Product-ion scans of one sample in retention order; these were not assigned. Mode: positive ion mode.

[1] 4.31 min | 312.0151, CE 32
[150.8638]=8
[194.2426]=8
[238.9904]=9
[297.8732]=11
[298.0008]=100

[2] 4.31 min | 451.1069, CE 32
[54.0024]=67
[54.0828]=66
[58.0070]=65
[62.0933]=69
[66.9210]=62
[69.9207]=66
[71.9105]=74
[77.9341]=63
[83.0917]=72
[90.0107]=63
[115.0639]=83
[130.0624]=86
[132.0268]=71
[151.8254]=100
[152.9344]=84
[153.9948]=85
[167.0453]=80
[193.1971]=89
[223.9946]=74
[230.1504]=85
[271.9063]=75
[299.3665]=69
[301.0078]=74
[309.7791]=70
[344.8326]=65
[347.8385]=64

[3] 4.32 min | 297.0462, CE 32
[73.0468]=19
[84.9597]=7
[91.0575]=8
[207.0335]=3
[225.0419]=13
[237.0297]=8
[248.9885]=6
[255.0398]=15
[265.0210]=34
[266.9962]=32
[273.0502]=4
[281.0511]=75
[283.0308]=100
[285.0487]=7
[297.0444]=47

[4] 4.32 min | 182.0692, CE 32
[55.9347]=14
[71.9293]=20
[72.9373]=21
[73.9449]=7
[89.9400]=26
[90.9480]=15
[102.9477]=22
[104.9640]=14
[105.9349]=100
[107.9503]=9
[117.9348]=25
[118.9426]=7
[119.9508]=9
[123.9451]=17
[130.9428]=3
[131.9505]=15
[135.9443]=6
[136.0711]=3
[136.9530]=3
[138.0847]=6
[139.0696]=12
[149.9612]=94
[163.9770]=4
[164.0645]=8
[167.9715]=15

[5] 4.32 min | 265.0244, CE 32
[84.9597]=33
[98.9753]=24
[144.9844]=14
[158.9969]=25
[178.2001]=16
[202.9862]=27
[208.8838]=34
[220.9962]=32
[232.9289]=21
[236.8798]=19
[237.0288]=33
[255.0415]=100
[265.0224]=29

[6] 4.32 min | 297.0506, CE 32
[73.0469]=23
[91.0573]=9
[225.0422]=12
[248.9916]=5
[255.0381]=6
[265.0202]=35
[266.9952]=32
[281.0514]=73
[283.0308]=100
[285.0435]=5

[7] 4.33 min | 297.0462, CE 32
[73.0467]=19
[91.0568]=9
[225.0435]=13
[248.9890]=6
[255.0407]=6
[265.0201]=36
[266.9968]=30
[281.0512]=81
[283.0307]=100
[285.0461]=6
[297.0443]=51

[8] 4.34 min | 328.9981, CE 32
[98.9839]=3
[115.9900]=7
[116.9979]=9
[143.0140]=5
[207.9658]=22
[234.9891]=100
[284.9734]=4
[328.9981]=44

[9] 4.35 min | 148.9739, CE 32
[53.9325]=11
[78.9977]=13
[84.9598]=100
[93.0133]=21
[106.9922]=50
[111.0244]=33
[121.0099]=16
[121.0289]=42
[125.0032]=12

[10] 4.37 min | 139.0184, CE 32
[69.0698]=44
[74.0963]=65
[83.0491]=72
[88.9522]=49
[93.0700]=56
[95.0852]=100
[121.1014]=39
[125.0396]=36
[126.8511]=27

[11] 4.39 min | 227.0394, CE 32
[83.0492]=4
[84.9597]=6
[90.9765]=21
[112.9714]=6
[126.9884]=5
[130.9822]=16
[144.9975]=80
[145.0240]=4
[158.9646]=4
[163.0350]=7
[171.0124]=6
[172.9956]=3
[183.9130]=15
[185.0290]=6
[192.9814]=6
[195.0603]=4
[199.0026]=3
[199.0445]=100
[201.9233]=5
[203.9407]=4
[208.9681]=3
[210.9916]=10
[212.9570]=4

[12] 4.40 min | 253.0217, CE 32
[83.0495]=5
[115.9902]=26
[116.9982]=100
[158.9910]=41
[193.0008]=11
[208.9739]=6
[220.9941]=3

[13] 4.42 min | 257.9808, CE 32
[62.9820]=30
[104.1068]=5
[125.9359]=22
[126.9446]=8
[155.0358]=7
[166.0235]=23
[166.0523]=3
[194.0189]=100
[194.0594]=4
[243.9368]=4
[257.9799]=50

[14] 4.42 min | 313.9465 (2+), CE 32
[58.7333]=9
[59.3301]=8
[91.0543]=64
[91.2598]=8
[149.0235]=41
[181.0910]=13
[262.8941]=11
[281.0513]=25
[282.0515]=26
[283.0330]=12
[292.9248]=14
[299.0612]=93
[300.0610]=100

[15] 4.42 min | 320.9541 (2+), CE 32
[83.7825]=62
[152.4950]=64
[226.7245]=72
[279.9048]=62
[290.9279]=100
[472.6042]=89

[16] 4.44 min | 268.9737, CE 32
[112.5838]=83
[156.7094]=100
[234.3082]=94

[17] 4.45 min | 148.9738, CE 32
[78.9974]=11
[84.9601]=100
[93.0126]=18
[106.9919]=28
[111.0235]=26
[121.0086]=16
[121.0290]=36

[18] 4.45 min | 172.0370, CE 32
[79.9490]=6
[80.9452]=4
[97.9593]=3
[115.9697]=7
[116.9661]=5
[129.9856]=9
[130.9820]=6
[140.0060]=4
[144.0009]=5
[144.9976]=4
[156.0016]=7
[156.9977]=3
[158.0172]=100
[159.0132]=52

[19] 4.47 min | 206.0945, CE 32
[119.0687]=4
[133.0842]=3
[145.0841]=9
[146.0602]=12
[147.0635]=46
[160.0953]=7
[171.0639]=3
[188.0713]=4
[189.0740]=100

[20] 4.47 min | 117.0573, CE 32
[71.9521]=5
[72.0811]=4
[84.9597]=100
[91.0546]=4
[100.1122]=9
[117.0567]=30

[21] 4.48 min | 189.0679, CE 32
[118.0645]=6
[119.0686]=16
[143.0686]=3
[144.0780]=4
[145.0842]=20
[146.0602]=24
[147.0635]=100
[171.0636]=9

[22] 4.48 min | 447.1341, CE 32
[56.9651]=5
[174.0245]=10
[192.0324]=3
[215.0501]=7
[243.0439]=27
[260.9910]=4
[261.0546]=100
[279.0647]=19
[316.0605]=10
[386.1095]=3
[402.1088]=11
[430.1063]=15
[447.1333]=30

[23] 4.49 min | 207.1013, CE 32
[144.0804]=3
[146.0600]=13
[146.0872]=4
[147.0634]=12
[148.0659]=32
[159.0926]=3
[161.0984]=3
[189.0734]=5
[190.0762]=100

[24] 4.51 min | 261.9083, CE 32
[84.9597]=52
[144.0820]=76
[152.9903]=79
[159.0938]=65
[170.0614]=66
[206.9435]=61
[245.0911]=100
[248.9025]=58

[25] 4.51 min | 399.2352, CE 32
[158.0909]=21
[175.1187]=16
[250.3078]=14
[368.4531]=16
[399.2350]=100

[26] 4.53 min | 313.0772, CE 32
[91.0544]=18
[149.0238]=9
[265.0209]=5
[266.9980]=4
[281.0498]=24
[283.0316]=13
[297.0444]=5
[299.0619]=100

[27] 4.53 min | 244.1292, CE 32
[114.0664]=100
[136.9058]=17
[181.9150]=26
[185.9109]=39
[229.9302]=36
[230.0041]=17

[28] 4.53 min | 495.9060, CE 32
[58.3139]=65
[70.8198]=73
[77.2777]=71
[80.8205]=74
[92.4409]=79
[121.0837]=79
[141.6915]=88
[220.8460]=76
[481.8989]=100

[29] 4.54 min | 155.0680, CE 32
[80.9926]=4
[90.9033]=42
[90.9478]=3
[93.9358]=9
[94.9437]=3
[95.0085]=10
[99.0034]=8
[106.9437]=18
[108.9140]=4
[108.9594]=20
[113.0190]=100
[116.9660]=3
[122.9292]=32
[123.0033]=14
[127.0342]=5
[140.9402]=31
[141.0135]=53

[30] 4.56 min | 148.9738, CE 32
[84.9596]=100
[93.0126]=18
[106.9922]=32
[111.0238]=32
[121.0085]=20
[121.0291]=34
[125.0011]=13

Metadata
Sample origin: Homo sapiens
Mass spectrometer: Thermo Q Exactive HF-X Orbitrap
Run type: standard
Material: NIST SRM 1950 blood plasma
Run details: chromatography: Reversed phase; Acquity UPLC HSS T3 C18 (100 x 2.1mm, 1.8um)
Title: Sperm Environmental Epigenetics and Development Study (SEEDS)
